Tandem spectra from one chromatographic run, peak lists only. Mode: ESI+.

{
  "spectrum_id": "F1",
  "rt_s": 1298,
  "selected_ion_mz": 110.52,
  "peak_list": [[88.0046, 100], [97.0098, 80], [87.0045, 61], [98.0074, 38], [89.0023, 37], [96.0096, 10], [106.0149, 8], [77.9992, 2], [86.0072, 2]]
}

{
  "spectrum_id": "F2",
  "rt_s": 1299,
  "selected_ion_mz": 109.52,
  "peak_list": [[88.0046, 100], [97.0098, 89], [87.0044, 84], [96.0098, 16], [106.0150, 6], [77.9992, 6], [86.0067, 2], [78.9993, 2], [72.9377, 1], [77.0232, 1], [72.9159, 1], [56.9404, 1]]
}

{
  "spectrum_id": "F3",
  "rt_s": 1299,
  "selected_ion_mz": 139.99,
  "peak_list": [[116.9720, 100], [100.0759, 48], [98.9845, 36], [139.9875, 11], [74.0968, 4], [57.9355, 3], [98.9613, 3], [114.9802, 3], [118.9676, 3], [132.9899, 3], [113.9642, 2], [122.0711, 2], [127.8652, 2], [138.1038, 2]]
}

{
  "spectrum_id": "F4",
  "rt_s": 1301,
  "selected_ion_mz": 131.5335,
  "peak_list": [[88.0046, 100], [97.0098, 84], [89.0023, 42], [98.0074, 32], [87.0044, 26], [115.9641, 20], [117.9596, 8], [113.9636, 7], [106.0149, 6], [116.9718, 6], [96.0096, 4], [78.9991, 4], [100.0147, 4], [118.9677, 2], [111.0202, 2], [107.0127, 2], [101.0112, 2], [77.9991, 1]]
}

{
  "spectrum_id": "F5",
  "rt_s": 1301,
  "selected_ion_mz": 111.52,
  "peak_list": [[88.0046, 100], [97.0098, 79], [87.0044, 73], [98.0075, 45], [89.0022, 38], [96.0096, 15], [99.0062, 6], [90.0007, 6], [72.9378, 4], [106.0147, 3]]
}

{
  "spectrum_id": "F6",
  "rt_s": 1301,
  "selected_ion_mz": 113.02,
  "peak_list": [[88.0044, 100], [97.0098, 88], [89.0023, 57], [98.0074, 41], [99.0061, 6], [93.9694, 5]]
}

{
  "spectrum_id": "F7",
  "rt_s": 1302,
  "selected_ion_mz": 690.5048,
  "peak_list": [[95.0858, 100], [81.0703, 78], [57.0706, 71], [71.0861, 70], [83.0860, 63], [69.0704, 57], [85.1016, 50], [67.0548, 46], [97.1014, 46], [109.1012, 44], [121.1010, 37], [135.1166, 31], [123.1167, 25], [55.0550, 20], [549.4863, 19], [93.0701, 18], [280.2621, 16], [137.1321, 16], [111.1172, 16], [107.0857, 14], [149.1319, 14], [237.2200, 11], [79.0547, 10], [313.2726, 8], [282.2776, 7], [239.2366, 6], [96.0892, 6], [311.2561, 6], [219.2099, 6], [550.4882, 5], [110.1042, 5], [72.0896, 4], [151.1477, 4], [99.0806, 4], [153.1267, 4], [99.1170, 4]]
}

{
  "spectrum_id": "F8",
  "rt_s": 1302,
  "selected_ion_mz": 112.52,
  "peak_list": [[88.0046, 100], [97.0098, 80], [89.0023, 54], [98.0075, 47], [107.0127, 6], [73.0472, 5], [99.0065, 4], [106.0146, 4], [110.1487, 3], [78.9997, 3], [101.0111, 3]]
}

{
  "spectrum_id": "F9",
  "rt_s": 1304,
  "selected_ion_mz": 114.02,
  "peak_list": [[98.0075, 100], [89.0024, 87], [71.0297, 52], [73.0475, 42], [99.0062, 35], [91.0576, 28], [90.0010, 20], [80.0348, 16], [74.0609, 7], [107.0130, 7], [100.0058, 5], [72.9376, 5], [59.0609, 4], [71.0606, 4], [56.0584, 4], [76.0686, 4]]
}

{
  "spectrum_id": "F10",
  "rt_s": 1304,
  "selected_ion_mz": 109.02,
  "peak_list": [[87.0044, 100], [96.0097, 18], [88.0044, 8], [97.0099, 7], [86.0065, 5], [77.9992, 4], [72.9375, 1], [95.0120, 1]]
}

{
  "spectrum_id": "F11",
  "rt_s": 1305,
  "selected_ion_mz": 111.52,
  "peak_list": [[87.0044, 100], [88.0046, 69], [97.0099, 67], [89.0022, 38], [98.0076, 28], [96.0097, 16], [106.0150, 8], [99.0066, 3], [72.9378, 3], [90.0008, 2], [76.9005, 2]]
}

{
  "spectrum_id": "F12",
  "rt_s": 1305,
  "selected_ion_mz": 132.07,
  "peak_list": [[88.0046, 100], [97.0098, 81], [89.0023, 45], [87.0044, 36], [98.0075, 35], [115.9641, 22], [117.9595, 10], [113.9637, 9], [106.0149, 7], [90.0011, 7], [96.0097, 6], [99.0063, 6], [116.9721, 5], [100.0145, 4], [78.9991, 4], [107.0127, 3], [101.0113, 3], [77.9991, 3], [118.9673, 2], [109.0191, 1], [111.0203, 1], [112.0180, 1], [85.0075, 1], [79.9969, 1]]
}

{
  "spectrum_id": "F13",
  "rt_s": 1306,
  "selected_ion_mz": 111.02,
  "peak_list": [[88.0046, 100], [87.0044, 97], [97.0098, 62], [89.0023, 49], [98.0074, 28], [96.0097, 15], [77.9992, 15], [106.0150, 8], [86.0069, 3], [72.9377, 2], [109.0761, 2], [63.9685, 2], [88.0560, 2], [71.9784, 2]]
}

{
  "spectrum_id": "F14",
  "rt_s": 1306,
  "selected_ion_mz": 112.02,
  "peak_list": [[88.0046, 100], [97.0098, 83], [87.0044, 70], [89.0024, 53], [98.0074, 43], [96.0095, 11], [99.0062, 10], [72.9377, 4], [77.9992, 4], [106.0150, 3], [78.9989, 2], [90.0012, 2], [77.0648, 2], [54.9315, 2]]
}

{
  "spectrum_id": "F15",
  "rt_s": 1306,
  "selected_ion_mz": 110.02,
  "peak_list": [[87.0044, 100], [88.0046, 64], [97.0098, 56], [96.0096, 21], [77.9992, 6], [106.0149, 6], [86.0067, 5], [98.0076, 4], [72.9377, 2], [89.0022, 2], [57.9353, 1]]
}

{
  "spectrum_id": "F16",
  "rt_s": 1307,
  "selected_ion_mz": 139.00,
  "peak_list": [[116.9719, 100], [98.9844, 74], [56.9655, 18], [74.0970, 11], [57.9355, 8], [113.9636, 8], [116.0250, 6], [100.0757, 5], [122.0004, 4], [137.1066, 2], [122.0713, 2], [98.0714, 2], [93.0704, 2], [98.0006, 2], [131.9740, 2], [98.0601, 2], [98.9614, 2], [97.9912, 2], [85.0074, 2], [56.9430, 2], [115.9645, 1], [83.0493, 1], [72.9377, 1], [81.0703, 1], [121.1010, 1], [110.0712, 1], [114.0892, 1], [95.0856, 1], [99.0678, 1], [97.0655, 1]]
}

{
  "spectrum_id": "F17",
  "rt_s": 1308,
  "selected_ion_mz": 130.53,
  "peak_list": [[88.0046, 100], [97.0098, 89], [87.0044, 53], [115.9641, 22], [113.9637, 14], [96.0096, 9], [106.0149, 7], [116.9721, 6], [78.9990, 4], [100.0143, 3], [98.0070, 3], [77.9990, 3], [111.0202, 3], [89.0022, 2], [86.0069, 2], [85.0071, 2], [112.9667, 2], [109.0195, 1]]
}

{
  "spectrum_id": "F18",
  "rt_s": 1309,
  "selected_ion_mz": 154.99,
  "peak_list": [[113.9637, 100], [98.0075, 98], [89.0023, 86], [101.0112, 51], [72.9377, 41], [131.9740, 35], [112.0180, 22], [90.0010, 22], [115.9641, 22], [99.0062, 19], [117.9597, 18], [110.0165, 17], [140.9752, 14], [135.9699, 12], [91.0008, 11], [107.0127, 11], [79.9969, 9], [113.0167, 8], [100.0060, 8], [90.9481, 6], [133.9745, 5], [118.9673, 5], [102.0103, 5], [112.9670, 3], [74.9380, 2], [67.0548, 2], [111.0160, 2], [121.0237, 2], [137.9670, 2], [108.0113, 2], [142.9725, 2], [113.0351, 2], [71.9407, 2], [119.9570, 2], [92.0055, 2], [114.9645, 2]]
}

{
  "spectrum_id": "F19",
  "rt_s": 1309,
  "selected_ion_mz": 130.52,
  "peak_list": [[88.0046, 100], [97.0098, 84], [87.0044, 51], [115.9641, 22], [113.9637, 13], [96.0096, 8], [106.0149, 6], [116.9721, 5], [100.0143, 5], [78.9991, 4], [89.0022, 3], [77.9991, 3], [111.0202, 2], [98.0075, 2], [86.0067, 2], [85.0073, 1], [109.0193, 1], [126.9724, 1], [112.9670, 1], [99.0142, 1]]
}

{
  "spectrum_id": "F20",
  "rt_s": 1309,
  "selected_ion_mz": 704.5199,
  "peak_list": [[95.0858, 100], [81.0703, 73], [83.0859, 61], [57.0706, 58], [71.0861, 57], [69.0705, 52], [109.1013, 49], [67.0548, 41], [85.1015, 39], [97.1014, 36], [121.1011, 28], [135.1166, 28], [184.0729, 28], [123.1168, 17], [55.0549, 17], [93.0702, 15], [563.5022, 15], [294.2780, 14], [107.0855, 13], [149.1322, 13], [111.1169, 11], [313.2727, 10], [137.1323, 8], [79.0547, 8], [151.1479, 6], [96.0892, 6], [325.2722, 6], [564.5045, 6], [239.2363, 5], [110.1045, 5], [163.1479, 5], [233.2251, 5], [84.0892, 4], [86.0968, 4], [447.3457, 4], [85.0651, 4]]
}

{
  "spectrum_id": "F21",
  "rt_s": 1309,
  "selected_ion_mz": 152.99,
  "peak_list": [[88.0046, 100], [97.0098, 85], [89.0023, 51], [98.0075, 45], [101.0111, 31], [100.0144, 28], [111.0204, 25], [115.9641, 16], [133.9744, 14], [138.9797, 14], [112.0179, 13], [78.9991, 11], [90.0010, 10], [109.0196, 9], [117.9595, 9], [99.0062, 8], [135.9698, 7], [79.9968, 7], [110.0164, 7], [140.9750, 7], [113.9636, 7], [106.0149, 6], [102.0105, 4], [116.9721, 4], [87.0045, 3], [69.9938, 3], [107.0127, 3], [131.9739, 3], [113.0168, 3], [118.9675, 2], [119.9572, 2], [72.9376, 2], [112.9668, 2], [142.9732, 2], [80.9955, 2], [110.0714, 1]]
}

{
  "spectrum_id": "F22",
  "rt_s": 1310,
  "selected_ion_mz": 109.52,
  "peak_list": [[87.0044, 100], [88.0046, 52], [97.0098, 45], [96.0096, 17], [86.0069, 6], [106.0149, 5], [77.9992, 3], [78.9991, 1], [72.9378, 1]]
}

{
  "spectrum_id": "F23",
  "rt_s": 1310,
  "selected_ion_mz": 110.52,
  "peak_list": [[87.0044, 100], [88.0046, 84], [97.0098, 77], [89.0023, 32], [98.0075, 25], [96.0096, 19], [77.9991, 6], [106.0148, 5], [86.0067, 3], [107.0122, 2], [72.9377, 2], [56.9654, 1]]
}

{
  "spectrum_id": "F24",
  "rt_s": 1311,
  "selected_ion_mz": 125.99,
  "peak_list": [[124.0869, 100], [83.0608, 5], [84.9601, 5], [84.0448, 4], [107.0607, 2], [90.0200, 2], [81.0146, 2]]
}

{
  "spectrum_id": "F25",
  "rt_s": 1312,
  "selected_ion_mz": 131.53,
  "peak_list": [[88.0046, 100], [97.0098, 83], [87.0044, 48], [89.0023, 40], [98.0075, 36], [115.9641, 21], [113.9637, 13], [117.9595, 9], [96.0096, 9], [106.0149, 7], [116.9723, 5], [100.0145, 4], [78.9992, 3], [107.0127, 3], [111.0204, 2], [77.9991, 2], [101.0112, 2], [86.0066, 2], [118.9676, 2], [85.0073, 2], [109.0193, 1], [112.9669, 1], [112.0178, 1]]
}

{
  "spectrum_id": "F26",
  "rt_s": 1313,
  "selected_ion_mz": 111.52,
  "peak_list": [[87.0044, 100], [88.0047, 60], [97.0098, 46], [89.0023, 28], [98.0075, 22], [96.0095, 18], [106.0152, 5], [77.9989, 3], [72.9377, 2], [90.9482, 2], [99.0058, 2], [108.0114, 2], [90.0013, 2], [63.0356, 1]]
}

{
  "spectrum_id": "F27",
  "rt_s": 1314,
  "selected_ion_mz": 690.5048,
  "peak_list": [[95.0859, 100], [81.0703, 84], [71.0861, 69], [83.0860, 66], [57.0706, 65], [69.0705, 58], [109.1013, 49], [67.0548, 49], [85.1016, 48], [97.1015, 46], [121.1012, 38], [123.1168, 30], [135.1166, 28], [55.0550, 19], [93.0702, 18], [111.1169, 17], [280.2625, 17], [549.4854, 16], [107.0856, 15], [137.1323, 15], [149.1322, 12], [237.2201, 10], [79.0547, 9], [96.0891, 8], [550.4895, 7], [313.2724, 7], [239.2367, 6], [219.2110, 6], [311.2567, 6], [85.0652, 5], [151.1478, 5], [282.2788, 5], [153.1269, 5], [82.0736, 4], [163.1479, 4], [125.1327, 4]]
}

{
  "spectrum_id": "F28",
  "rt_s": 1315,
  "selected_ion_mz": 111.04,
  "peak_list": [[87.0044, 100], [88.0046, 61], [97.0098, 60], [89.0023, 29], [96.0096, 22], [98.0075, 22], [77.9993, 8], [106.0148, 5], [86.0068, 2], [109.0765, 2], [72.9378, 2], [107.0128, 2], [56.9655, 1], [104.9609, 1], [86.8638, 1], [74.8856, 1], [74.9984, 1], [60.9545, 1]]
}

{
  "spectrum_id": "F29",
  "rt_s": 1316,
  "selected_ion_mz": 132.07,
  "peak_list": [[88.0046, 100], [97.0098, 90], [87.0044, 50], [89.0023, 45], [98.0075, 41], [115.9641, 22], [113.9637, 12], [117.9596, 9], [106.0149, 7], [96.0097, 6], [90.0011, 6], [99.0062, 6], [116.9721, 5], [100.0145, 5], [78.9992, 4], [111.0205, 3], [107.0127, 3], [101.0120, 2], [77.9992, 2], [118.9677, 2], [85.0072, 2], [112.0181, 2], [119.9571, 1], [79.9971, 1], [109.0194, 1], [57.0342, 1]]
}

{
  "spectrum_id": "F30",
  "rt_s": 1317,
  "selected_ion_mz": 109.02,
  "peak_list": [[87.0044, 100], [96.0096, 20], [86.0068, 7], [77.9992, 6], [88.0044, 6], [97.0097, 4], [72.9377, 3]]
}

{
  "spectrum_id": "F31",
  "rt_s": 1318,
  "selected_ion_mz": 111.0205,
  "peak_list": [[87.0044, 100], [88.0046, 61], [97.0099, 56], [89.0023, 28], [98.0075, 27], [96.0097, 14], [106.0152, 6], [77.9992, 3], [72.9378, 2], [86.0069, 2], [56.9654, 1]]
}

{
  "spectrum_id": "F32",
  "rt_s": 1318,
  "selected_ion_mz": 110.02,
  "peak_list": [[87.0044, 100], [88.0046, 60], [97.0098, 52], [96.0097, 20], [106.0148, 5], [77.9992, 4], [86.0069, 4], [72.9377, 4], [89.0023, 2], [56.9656, 2], [98.0075, 2], [79.0180, 2]]
}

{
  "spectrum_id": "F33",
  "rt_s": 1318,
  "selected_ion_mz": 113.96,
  "peak_list": [[71.0297, 100], [80.0348, 36], [98.0075, 15], [89.0023, 15], [72.0284, 12], [73.0474, 9], [91.0577, 8], [91.0014, 7], [81.0335, 4], [100.0247, 4], [92.0003, 4], [62.0245, 3], [69.0704, 3], [90.0011, 3], [99.0062, 2], [100.0068, 2], [83.0381, 1], [74.0606, 1]]
}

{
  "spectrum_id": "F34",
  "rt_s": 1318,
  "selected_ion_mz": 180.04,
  "peak_list": [[56.9655, 100], [116.9720, 83], [97.9916, 71], [139.9876, 55], [116.0020, 46], [139.0266, 12], [134.0124, 7], [111.9684, 7], [98.9842, 6], [148.9614, 5], [112.9668, 5], [129.9789, 5], [98.9613, 4], [157.9735, 4], [155.9745, 4], [140.0679, 4], [138.1023, 3], [153.1383, 3], [178.1213, 3], [140.9511, 3], [158.9718, 3], [139.9649, 2], [164.0813, 2], [113.9635, 2], [140.9962, 2], [74.9759, 2], [121.9999, 2], [171.9777, 2], [139.0174, 2], [96.9722, 2], [163.0976, 2], [140.9615, 2], [130.9774, 2], [124.0870, 2], [59.0499, 2], [84.9601, 2]]
}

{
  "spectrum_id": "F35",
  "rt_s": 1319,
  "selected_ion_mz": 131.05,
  "peak_list": [[88.0046, 100], [97.0098, 87], [87.0044, 54], [89.0023, 37], [98.0075, 35], [115.9641, 19], [113.9638, 12], [106.0149, 8], [96.0096, 7], [117.9595, 7], [116.9721, 6], [78.9991, 4], [100.0145, 4], [86.0066, 3], [107.0127, 3], [111.0205, 2], [77.9992, 2], [85.0073, 2], [112.9670, 2], [118.9674, 2], [85.0401, 1], [79.9967, 1], [109.0192, 1], [57.0342, 1], [112.0180, 1], [126.9719, 1]]
}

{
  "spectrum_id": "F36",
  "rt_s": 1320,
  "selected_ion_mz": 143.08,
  "peak_list": [[79.0183, 100], [88.0235, 48], [70.0131, 17], [56.9655, 7], [101.0711, 4], [85.0401, 2], [100.0759, 2], [61.0078, 2], [121.9662, 1], [84.9601, 1], [97.0287, 1], [91.0282, 1], [80.0162, 1], [118.9674, 1]]
}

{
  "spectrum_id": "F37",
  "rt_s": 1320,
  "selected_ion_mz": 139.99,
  "peak_list": [[56.9655, 100], [98.9844, 64], [100.0759, 50], [116.9720, 37], [97.9915, 9], [74.0968, 5], [139.9876, 4], [118.9672, 4], [138.1020, 4], [113.9637, 2], [98.0004, 2], [95.0313, 2], [116.0024, 1], [57.9354, 1], [95.0857, 1], [99.0806, 1], [58.9618, 1], [98.9616, 1], [122.0705, 1], [81.0704, 1]]
}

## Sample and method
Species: Nostoc punctiforme
Instrument: Q Exactive
Preparation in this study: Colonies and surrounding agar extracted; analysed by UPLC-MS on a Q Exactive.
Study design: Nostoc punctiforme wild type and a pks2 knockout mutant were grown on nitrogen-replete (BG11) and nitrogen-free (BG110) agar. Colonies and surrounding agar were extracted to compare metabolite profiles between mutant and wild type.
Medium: BG11 agar (with nitrogen)
Strain: ATCC 29133 (PCC 73102)
Extract: colony and surrounding agar
Genotype: wild type
Study: Nostoc punctiforme ATCC 29133
